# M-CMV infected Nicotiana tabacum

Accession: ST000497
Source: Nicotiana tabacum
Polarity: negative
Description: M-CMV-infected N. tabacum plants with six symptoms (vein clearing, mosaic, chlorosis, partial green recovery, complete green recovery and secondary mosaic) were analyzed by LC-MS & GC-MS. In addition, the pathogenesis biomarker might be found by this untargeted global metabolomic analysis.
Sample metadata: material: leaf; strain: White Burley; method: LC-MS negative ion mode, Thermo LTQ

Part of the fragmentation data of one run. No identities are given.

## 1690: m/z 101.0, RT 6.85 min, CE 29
55.9	1
56.9	1
72.8	1
74.0	1
74.9	1
81.7	1
100.8	100

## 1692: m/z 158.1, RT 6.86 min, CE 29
96.8	1
100.9	1
111.8	2
112.9	2
114.0	1
124.8	1
128.0	1
138.9	2
158.0	100

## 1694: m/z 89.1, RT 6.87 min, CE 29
58.9	1
75.0	1
88.8	100

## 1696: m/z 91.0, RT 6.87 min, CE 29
90.3	23
90.9	100

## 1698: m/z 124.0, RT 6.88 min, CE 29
59.7	4
61.8	100
79.2	35
79.9	42
91.9	4
93.0	6
96.8	2
103.8	3
104.9	11
105.8	4
123.8	58

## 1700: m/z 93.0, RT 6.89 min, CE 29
60.9	1
73.9	1
92.9	100

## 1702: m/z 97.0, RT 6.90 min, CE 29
52.7	3
96.8	100

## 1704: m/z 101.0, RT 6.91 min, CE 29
72.9	1
74.0	1
74.9	1
81.8	2
100.8	100

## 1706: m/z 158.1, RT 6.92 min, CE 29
87.0	1
96.9	1
111.7	3
112.8	2
128.9	1
139.0	2
140.0	1
141.0	1
158.1	100

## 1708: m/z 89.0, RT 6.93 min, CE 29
87.7	8
88.7	100

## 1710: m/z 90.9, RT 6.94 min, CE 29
60.9	1
89.0	1
90.7	100

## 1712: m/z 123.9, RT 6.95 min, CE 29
59.8	3
61.7	100
79.5	75
103.8	4
104.9	14
123.8	58

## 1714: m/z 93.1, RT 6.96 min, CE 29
65.0	1
73.0	1
92.8	100

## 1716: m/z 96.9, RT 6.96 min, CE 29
52.7	3
96.7	100

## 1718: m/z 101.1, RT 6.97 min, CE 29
72.9	2
73.9	1
81.8	2
82.9	1
100.8	100

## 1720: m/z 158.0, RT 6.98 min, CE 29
111.8	3
112.9	2
128.9	1
139.0	1
158.0	100

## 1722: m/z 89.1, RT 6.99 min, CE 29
87.9	11
88.7	100

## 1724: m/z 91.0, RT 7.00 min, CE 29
60.0	1
76.0	1
90.8	100

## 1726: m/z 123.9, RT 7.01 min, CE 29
59.9	5
61.8	100
79.7	75
91.7	5
104.1	6
104.8	13
105.9	4
123.8	61

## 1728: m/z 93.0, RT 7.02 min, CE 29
59.1	1
60.9	1
92.8	100

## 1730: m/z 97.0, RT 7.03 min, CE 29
52.8	4
96.8	100

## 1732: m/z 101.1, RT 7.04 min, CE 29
56.9	1
72.9	1
81.8	1
100.7	100

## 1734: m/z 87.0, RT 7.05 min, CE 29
85.8	10
86.8	100

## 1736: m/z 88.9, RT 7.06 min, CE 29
58.9	1
88.8	100

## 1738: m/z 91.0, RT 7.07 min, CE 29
58.9	1
90.7	100

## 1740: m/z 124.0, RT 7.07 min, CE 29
61.6	100
79.6	74
90.7	3
91.7	7
92.6	2
103.8	7
104.9	16
105.7	3
123.8	72

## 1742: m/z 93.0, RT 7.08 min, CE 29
92.3	18
92.9	100

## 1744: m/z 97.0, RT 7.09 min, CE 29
52.7	4
64.9	1
96.8	100

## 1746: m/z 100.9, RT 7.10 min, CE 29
72.8	1
81.8	2
100.8	100

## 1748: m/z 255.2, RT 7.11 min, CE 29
129.0	2
143.0	10
152.7	3
192.0	4
211.4	9
224.1	4
227.3	14
228.0	3
234.0	10
236.3	2
237.3	8
238.3	3
239.0	7
241.2	21
241.9	3
242.5	8
245.7	16
255.3	100

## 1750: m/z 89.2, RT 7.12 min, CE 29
88.7	100
89.7	6

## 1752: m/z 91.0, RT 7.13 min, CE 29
90.7	100

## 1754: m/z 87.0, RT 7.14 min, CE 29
85.9	9
86.8	100

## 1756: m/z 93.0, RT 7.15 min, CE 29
73.8	1
92.8	100

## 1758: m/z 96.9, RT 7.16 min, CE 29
52.8	4
96.8	100

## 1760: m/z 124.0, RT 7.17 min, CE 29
59.8	3
61.8	83
78.2	4
79.5	79
90.6	4
91.9	3
92.8	8
96.1	4
97.1	4
103.8	7
105.0	19
123.8	100

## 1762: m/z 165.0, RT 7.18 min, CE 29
59.7	7
60.8	5
71.9	5
73.0	4
73.8	41
74.8	20
76.0	7
83.9	4
84.8	4
86.8	9
92.0	3
92.9	13
100.9	14
101.9	100
102.9	26
104.0	5
115.9	9
117.9	6
118.9	8
120.8	77
121.9	15
126.8	3
129.0	4
132.0	10
132.9	27
134.0	6
135.2	11
136.0	18
137.0	89
143.0	6
145.9	10
146.9	45
148.0	16
148.8	69
149.9	10
164.9	31

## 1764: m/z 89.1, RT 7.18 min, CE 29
87.8	8
88.7	100

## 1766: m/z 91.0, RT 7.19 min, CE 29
59.9	1
89.3	2
90.8	100

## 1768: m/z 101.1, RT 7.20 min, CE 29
72.9	2
73.9	1
74.9	1
83.9	1
100.8	100
